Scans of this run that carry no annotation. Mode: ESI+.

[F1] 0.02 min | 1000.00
strong (>30%): 113.9637 98.9841 90.9477 72.9372 70.0653 55.9347 53.0026
medium (5-30%): 149.0232 135.9451 128.9506 116.9717 115.9640 106.9918 105.9347 98.0599 97.0075 95.0854 89.9398 88.0756 88.0042 87.0040 86.0963 84.9596 84.0807 81.0698 78.9970 72.0444 71.9294 67.0544 63.9979 62.9998 57.0702 56.9651 56.9425 55.0546 53.9978

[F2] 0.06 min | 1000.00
strong (>30%): 113.9637 98.9842 90.9477 72.9373 70.0653 55.9348 53.0026
medium (5-30%): 149.0232 131.9741 128.9507 125.0023 116.9718 115.9640 108.9582 106.9919 105.9347 97.0076 89.9398 89.0019 88.0757 88.0042 87.0040 86.0964 84.9597 84.0808 81.0698 78.9970 77.9988 72.0445 71.9294 67.0544 63.9979 57.0702 56.9651 56.9425 55.0546

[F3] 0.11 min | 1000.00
strong (>30%): 113.9636 98.9842 90.9477 87.0040 72.9372 70.0652 55.9347 53.0026
medium (5-30%): 149.0231 131.9740 128.9505 125.0023 116.9718 115.9640 108.9582 107.9503 106.9918 105.9347 97.0076 89.9398 88.0756 88.0042 86.0963 84.9596 84.0807 81.0698 78.9970 77.9987 72.0445 67.0544 63.9979 62.9998 57.0702 56.9651 56.9425 55.0546

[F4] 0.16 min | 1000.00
strong (>30%): 113.9637 98.9842 90.9477 87.0040 72.9373
medium (5-30%): 149.0231 131.9740 128.9506 125.0023 118.9426 116.9718 115.9640 108.9583 106.9918 99.9479 97.0075 89.9398 89.0019 88.0042 86.0963 84.9596 84.0808 78.9970 77.9988 74.9976 72.0445 71.9294 70.0653 67.0544 63.9979 57.0702 56.9651 56.9426 55.9347 55.0546 53.0026

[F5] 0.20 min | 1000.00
strong (>30%): 113.9636 90.9477 87.0040 72.9372
medium (5-30%): 149.0231 131.9741 116.9717 115.9639 108.9582 106.9918 99.9479 98.9842 97.0075 89.9398 88.0042 84.9596 84.0807 77.9987 70.0652 56.9651 56.9425 55.9347 53.0026
weak (<5%): 130.9661 128.9505 125.0023 118.9425 111.9682 107.9503 88.0756 78.9970 74.9976 72.0444 71.9294 63.9979 55.0545

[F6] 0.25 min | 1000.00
strong (>30%): 113.9636 98.9842 90.9477 87.0040 72.9372
medium (5-30%): 149.0231 131.9741 116.9717 115.9639 108.9582 99.9479 89.9398 88.0042 84.0807 77.9987 74.9976 70.0652 67.0543 56.9425 55.9347 53.0025
weak (<5%): 128.9506 118.9425 106.9918 97.0075 86.0963 84.9596 78.9970 72.0444 71.9293 70.9418 67.9350 63.9979 57.0701 56.9651 55.0545

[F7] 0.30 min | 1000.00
strong (>30%): 113.9636 98.9842 90.9477 87.0040 72.9372
medium (5-30%): 149.0231 131.9741 118.9425 116.9717 115.9639 108.9582 99.9479 97.0075 89.9398 88.0042 84.9596 84.0807 77.9987 72.0444 70.0652 67.0544 63.9979 56.9651 56.9425 55.9347 53.0026
weak (<5%): 111.9682 106.9918 88.0756 86.0964 78.9970 74.9976 71.9294 67.9350 57.0702 55.0546

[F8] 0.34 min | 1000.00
strong (>30%): 113.9636 98.9842 90.9477 87.0040 72.9372
medium (5-30%): 149.0231 131.9741 118.9425 116.9717 115.9639 108.9582 106.9918 99.9479 97.0075 89.9398 88.0756 88.0042 84.9597 84.0807 77.9987 74.9976 72.0444 70.0652 67.0544 57.0702 56.9651 56.9425 55.9347 55.0546 53.0026
weak (<5%): 130.9662 111.9682 78.9970 71.9294 67.9350 63.9979

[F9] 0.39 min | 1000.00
strong (>30%): 113.9637 98.9842 90.9477 87.0041 72.9373
medium (5-30%): 149.0232 131.9741 118.9425 116.9718 115.9640 108.9583 106.9919 99.9480 97.0076 89.9399 88.0756 88.0042 86.0964 84.9597 84.0808 81.0698 78.9970 77.9988 72.0445 70.0653 67.0544 63.9980 57.0702 56.9651 56.9426 55.9347 55.0546 53.0026
weak (<5%): 111.9682 74.9976 67.9350

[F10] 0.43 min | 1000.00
strong (>30%): 113.9637 98.9842 90.9477 87.0041 72.9373
medium (5-30%): 149.0232 131.9741 115.9639 108.9582 106.9919 99.9479 97.0075 89.9398 88.0756 88.0042 84.9596 84.0807 78.9970 77.9987 74.9976 72.0444 70.0652 67.0544 63.9979 57.0702 56.9651 56.9425 55.9347 55.0546 53.0026
weak (<5%): 125.0023 118.9425 116.9717 86.0963 81.0698 62.9998

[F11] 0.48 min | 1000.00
strong (>30%): 113.9637 98.9842 90.9477 87.0041 72.9373
medium (5-30%): 149.0232 131.9741 118.9426 116.9717 115.9640 108.9583 106.9919 99.9479 97.0075 89.9399 88.0757 88.0042 86.0964 84.9597 84.0808 81.0699 78.9970 77.9988 72.0445 70.0653 67.0544 63.9980 57.0702 56.9651 56.9426 55.9347 55.0546 53.0026
weak (<5%): 125.0023 74.9976 62.9999

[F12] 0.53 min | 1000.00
strong (>30%): 113.9636 98.9842 90.9477 87.0040 72.9372
medium (5-30%): 149.0231 131.9741 125.0023 118.9425 116.9717 115.9639 108.9582 106.9919 99.9479 97.0076 89.9398 88.0756 88.0042 86.0964 84.9596 84.0808 81.0698 78.9970 77.9988 72.0445 70.0653 67.0544 63.9980 62.9998 57.0702 56.9651 56.9425 55.9347 55.0546 53.9978 53.0026

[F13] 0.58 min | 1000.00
strong (>30%): 113.9637 98.9842 90.9477 87.0040 72.9372
medium (5-30%): 149.0232 131.9740 116.9717 115.9639 108.9582 106.9918 99.9479 97.0075 95.0854 89.9398 88.0756 88.0042 86.0964 84.9596 84.0808 81.0698 78.9970 77.9988 74.9976 72.0445 70.0653 67.0544 63.9980 62.9998 57.0702 56.9651 56.9425 55.9347 55.0546 53.9978 53.0026

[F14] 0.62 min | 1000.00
strong (>30%): 113.9637 98.9842 90.9477 87.0041 72.9373
medium (5-30%): 149.0232 131.9740 125.0024 118.9426 116.9717 115.9640 108.9582 106.9919 99.9479 97.0076 95.0854 89.9399 88.0757 88.0042 86.0964 84.9597 84.0808 81.0698 78.9970 77.9988 74.9976 72.0445 70.0653 67.0544 63.9980 57.0702 56.9651 56.9426 55.9347 55.0546 53.0026

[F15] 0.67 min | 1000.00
strong (>30%): 113.9637 98.9842 90.9477 87.0040 72.9372 70.0653
medium (5-30%): 149.0232 131.9740 125.0023 118.9425 116.9718 115.9640 108.9582 106.9918 99.9479 97.0076 95.0854 88.0756 88.0042 86.0964 84.9596 84.0808 81.0698 78.9970 77.9988 74.9976 72.0445 67.0544 63.9979 62.9998 57.0702 56.9651 56.9425 55.9347 55.0546 53.0026

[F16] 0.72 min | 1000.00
strong (>30%): 113.9637 98.9842 90.9477 87.0041 72.9373 70.0653 53.0026
medium (5-30%): 149.0232 131.9741 125.0024 116.9717 115.9640 108.9583 106.9919 99.9479 97.0076 95.0855 88.0757 88.0042 86.0964 84.9596 84.0808 81.0699 78.9970 77.9988 72.0445 67.0544 65.0388 63.9980 62.9999 57.0702 56.9651 56.9426 55.9347 55.0546 53.9978

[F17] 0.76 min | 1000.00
strong (>30%): 113.9636 98.9842 90.9477 87.0040 72.9372 70.0652
medium (5-30%): 149.0231 131.9740 125.0023 118.9425 116.9717 115.9639 108.9582 106.9918 99.9479 97.0076 95.0854 89.9398 88.0756 88.0042 86.0963 84.9596 84.0807 81.0698 78.9970 77.9987 72.0444 67.0544 63.9979 62.9998 57.0702 56.9651 56.9425 55.9347 55.0546 53.0026

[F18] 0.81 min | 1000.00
strong (>30%): 113.9637 98.9842 90.9477 87.0040 72.9373 70.0653
medium (5-30%): 149.0232 131.9741 125.0023 115.9639 108.9582 106.9919 99.9479 97.0076 95.0855 88.0756 88.0042 86.0963 84.9597 84.0808 81.0699 78.9970 77.9987 72.0445 69.0699 67.0544 65.0387 63.9980 62.9998 57.0702 56.9651 56.9425 55.9347 55.0546 53.9978 53.0026

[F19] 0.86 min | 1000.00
strong (>30%): 113.9636 98.9842 90.9477 87.0040 72.9372 70.0653
medium (5-30%): 149.0232 131.9741 125.0023 118.9424 115.9639 108.9582 106.9918 99.9479 97.0075 89.9398 88.0756 88.0041 86.0963 84.9596 84.0807 81.0698 78.9970 77.9987 74.9976 72.0444 67.0544 63.9979 62.9998 57.0702 56.9651 56.9425 55.9347 55.0546 53.9978 53.0026

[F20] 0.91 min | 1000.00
strong (>30%): 113.9637 98.9842 90.9477 87.0040 72.9372 70.0653
medium (5-30%): 149.0232 131.9740 125.0023 115.9639 108.9582 106.9919 99.9479 97.0076 95.0855 88.0757 88.0042 86.0963 84.9597 84.0808 81.0698 78.9970 77.9988 74.9976 72.0445 67.0544 63.9980 62.9998 60.0447 57.0702 56.9651 56.9426 55.9347 55.0546 53.9978 53.0026

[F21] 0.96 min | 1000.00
strong (>30%): 113.9637 98.9842 90.9477 87.0040 72.9372 70.0653
medium (5-30%): 149.0231 131.9740 115.9639 108.9582 106.9918 99.9479 98.0600 97.0075 95.0854 88.0756 88.0042 86.0963 84.9596 84.0807 81.0698 78.9969 77.9987 72.0444 71.0292 69.0700 67.0544 65.0387 63.9979 62.9998 57.0702 56.9651 56.9425 55.9347 55.0546 53.0026

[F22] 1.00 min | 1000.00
strong (>30%): 113.9637 98.9842 90.9477 87.0041 72.9373 71.0292 70.0653 53.0026
medium (5-30%): 149.0232 131.9741 108.9583 100.0243 99.9480 97.0076 95.0855 88.0757 88.0042 86.9927 86.0964 84.9597 84.0808 82.0138 81.0699 78.9970 77.9988 72.0445 72.0280 67.0544 63.9980 62.9999 62.0241 57.0702 56.9651 56.9426 55.9347 55.0546

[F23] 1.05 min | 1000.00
strong (>30%): 113.9636 98.9841 90.9476 87.0040 72.9372 71.0292
medium (5-30%): 149.0231 131.9740 115.9639 108.9581 106.9918 100.0242 99.9479 97.0075 88.0756 88.0041 86.9927 84.9596 84.0807 82.0137 81.0698 78.9970 77.9987 72.0444 72.0279 70.0652 67.0544 63.9979 62.0240 60.0217 57.0702 56.9651 56.9425 55.9347 55.0545 53.0025

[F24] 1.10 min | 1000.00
strong (>30%): 113.9639 98.9844 90.9479 87.0042 72.9374 71.0293 70.0654 53.0027
medium (5-30%): 149.0234 131.9742 108.9584 108.0444 106.9920 99.9481 97.0077 88.0758 88.0043 86.0965 84.9598 84.0809 82.0138 78.9971 77.9989 72.0445 67.0545 65.0389 63.9980 62.9999 62.0241 57.0703 56.9652 56.9426 55.9348 55.0546 53.9979 53.0390

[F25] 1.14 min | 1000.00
strong (>30%): 113.9638 108.0445 98.9844 96.0445 90.9478 80.0496 72.9374 70.0654 63.9981 53.0391 53.0027
medium (5-30%): 149.0234 126.0550 110.0602 108.9583 106.9920 97.0077 87.0041 84.9598 84.0809 81.0699 81.0448 79.0213 77.9989 72.0446 71.0293 68.0497 68.0133 67.0545 62.9999 58.0655 56.9652 56.9426 55.9348 55.0547 55.0183

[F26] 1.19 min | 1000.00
strong (>30%): 108.0445 63.9980
medium (5-30%): 164.0931 126.0549 113.9637 110.0601 98.9843 96.0445 90.9477 87.0041 84.0808 82.0651 80.0496 79.0213 72.9373 70.0653 68.0497 67.0419 65.0388 62.9902 62.0188 61.0110 58.0655 55.0546 55.0183 53.0390 53.0026
weak (<5%): 149.0233 112.0393 81.0448 77.9988 72.0445 68.0133 67.0544 65.9938 56.0498

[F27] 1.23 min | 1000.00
strong (>30%): 79.0214 63.9981
medium (5-30%): 113.9638 110.0602 108.0445 98.9843 96.0445 80.0496 72.9373 70.0654 62.9903 62.0188 61.0111 53.0391 53.0027
weak (<5%): 164.0932 149.0233 126.0549 124.0756 121.0648 112.0393 109.0524 90.9478 87.0042 84.0808 82.0652 77.9988 68.0497 67.0419 65.9938 65.0388 58.0655 56.9426 56.0499 55.0547 55.0183

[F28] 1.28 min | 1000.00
strong (>30%): 79.0214 63.9981
medium (5-30%): 113.9639 110.0602 108.0445 98.9843 96.0445 90.9478 87.0042 80.0496 72.9373 70.0654 62.9903 62.0189 61.0110 53.0390 53.0027
weak (<5%): 181.0972 164.0931 149.0234 147.0917 121.0648 84.0809 82.0652 77.9989 72.0446 68.0497 67.0545 67.0419 65.9938 65.0389 56.9652 56.9426 56.0499 55.0547 55.0183

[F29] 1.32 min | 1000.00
strong (>30%): 79.0214 63.9981
medium (5-30%): 113.9639 110.0602 108.0445 98.9844 90.9479 87.0042 77.9989 72.9374 70.0654 62.9903 62.0189 61.0110 53.0027
weak (<5%): 149.0235 147.0918 131.9742 108.9584 106.9920 96.0445 88.0758 88.0044 84.9598 84.0809 80.0496 78.9971 72.0446 71.9295 67.0545 65.9938 56.9652 56.9426 56.0499 55.0547 53.0390

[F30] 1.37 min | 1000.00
strong (>30%): 79.0213 63.9980
medium (5-30%): 113.9638 98.9843 90.9478 72.9373 70.0654 62.9903 62.0188 61.0110
weak (<5%): 149.0233 131.9741 110.0601 108.9583 106.9919 96.0444 88.0757 87.0041 86.0601 84.9597 84.0808 78.9971 77.9988 72.0445 71.9295 67.0544 65.9938 65.0388 60.0448 59.9668 56.9652 56.9426 56.0499 55.9348 55.0546 53.0026

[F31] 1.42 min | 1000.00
strong (>30%): 98.9842 79.0212 63.9980
medium (5-30%): 149.0231 113.9637 90.9477 87.0040 84.0808 77.9987 72.9372 70.0653 62.9901 62.0187 61.0109 56.9425 53.0026
weak (<5%): 131.9740 108.9582 106.9918 99.9479 97.0075 88.0756 88.0041 84.9596 78.9970 72.0444 71.9294 67.0544 65.9936 62.9998 60.0446 57.0702 56.9651 56.0498 55.9347 55.0545

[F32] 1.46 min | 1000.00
strong (>30%): 98.9843 63.9980
medium (5-30%): 149.0233 113.9638 97.0076 90.9478 87.0041 84.9597 84.0808 79.0213 78.9971 77.9988 72.9373 72.0445 70.0653 67.0544 62.9902 61.0110 56.9651 56.9426 53.0026
weak (<5%): 131.9740 128.9507 108.9583 106.9919 99.9479 95.0855 88.0757 81.0699 65.9937 62.9999 62.0188 57.0702 56.0498 55.9348 55.0546

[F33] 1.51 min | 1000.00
strong (>30%): 98.9842 63.9980
medium (5-30%): 149.0232 113.9637 90.9477 84.0807 79.0212 72.9373 72.0444 70.0653 67.0544 62.9901 61.0109 56.9425 55.9347 55.0546 53.0026
weak (<5%): 128.9505 118.9425 106.9918 105.9346 99.9479 97.0076 95.0854 88.0756 87.0040 84.9596 81.0698 78.9970 77.9987 65.9937 62.9998 62.0187 57.0702 56.9651 56.0498

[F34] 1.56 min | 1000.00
strong (>30%): 98.9842 63.9980
medium (5-30%): 149.0232 118.9425 113.9636 105.9347 97.0075 95.0854 90.9477 88.0756 84.9597 84.0807 81.0699 79.0212 78.9970 72.9372 72.0445 70.0653 67.0544 62.9999 62.9902 61.0109 57.0702 56.9426 55.9347 55.0546 53.0026
weak (<5%): 128.9505 109.1011 91.0542 69.0700 65.9937 65.0388 62.0187 56.9651 53.0389

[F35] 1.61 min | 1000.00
strong (>30%): 98.9843 63.9981
medium (5-30%): 164.0931 149.0233 118.9426 113.9637 110.0601 95.0856 90.9478 84.0808 81.0699 79.0213 72.9373 72.0445 70.0654 67.0545 62.9999 62.9902 61.0110 57.0703 56.9426 55.9348 55.0547 53.0390 53.0027
weak (<5%): 109.1012 91.0543 88.0757 84.9597 80.0495 78.9971 69.0701 65.9938 65.0388 62.0188 56.0499

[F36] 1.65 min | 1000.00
strong (>30%): 98.9843 63.9981
medium (5-30%): 164.0932 149.0234 113.9638 110.0601 90.9478 86.0601 84.0808 79.0213 72.9373 70.0654 67.0545 62.9902 61.0110 56.9426 55.9348 55.0546 53.0026
weak (<5%): 121.0508 97.0076 95.0856 91.0543 81.0699 80.0495 79.0542 78.9971 72.0445 67.0419 65.9938 65.0388 62.9999 62.0188 57.0702 56.0499 53.0390

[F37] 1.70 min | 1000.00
strong (>30%): 113.9637 98.9843 72.9373 70.0653 63.9980
medium (5-30%): 164.0931 149.0233 110.0601 108.9582 106.9919 99.9480 97.0076 90.9478 88.0757 87.0041 86.0601 84.9597 84.0808 81.0699 80.0495 79.0213 78.9971 77.9988 72.0445 67.0544 65.0388 62.9999 62.9902 61.0110 57.0702 56.9651 56.9426 55.9348 55.0546 53.0390 53.0026

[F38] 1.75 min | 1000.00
strong (>30%): 113.9638 98.9843 90.9478 72.9373 70.0654 63.9981
medium (5-30%): 181.0971 164.0931 149.0233 121.0648 113.0294 110.0601 108.9583 106.9920 99.9480 98.0601 97.0077 87.0041 86.0965 86.0601 84.9598 84.0809 81.0699 79.0213 78.9971 77.9988 72.0446 67.0545 65.0388 61.0110 56.9652 56.9426 55.9348 55.0546 53.0390 53.0026

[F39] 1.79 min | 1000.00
strong (>30%): 113.9636 98.9841 90.9476 87.0039 72.9372 70.0652 63.9979 53.0025
medium (5-30%): 181.0968 149.0230 131.9740 125.0707 113.0292 108.9581 106.9918 99.9478 97.0075 91.0540 88.0755 88.0041 86.0962 86.0599 84.9596 84.0807 79.0211 78.9969 77.9987 72.0444 67.0543 65.0387 62.9997 57.0701 56.9650 56.9425 55.9347 55.0545

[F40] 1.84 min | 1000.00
strong (>30%): 113.9637 98.9843 90.9477 72.9373 70.0653 63.9980
medium (5-30%): 181.0971 149.0233 131.9741 113.0293 108.9582 106.9919 99.9479 98.0600 97.0076 95.0855 88.0756 88.0042 87.0041 86.0963 84.9597 84.0808 79.0212 78.9970 77.9988 72.0445 67.0544 62.9998 57.0702 56.9651 56.9426 55.9347 55.0546 53.9978 53.0390 53.0026

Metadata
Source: Actinokineospora sp. EG49
Instrument: Q Exactive
Strain: EG49
Method: Q Exactive
Data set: Actinokineospora EG49 elicitation
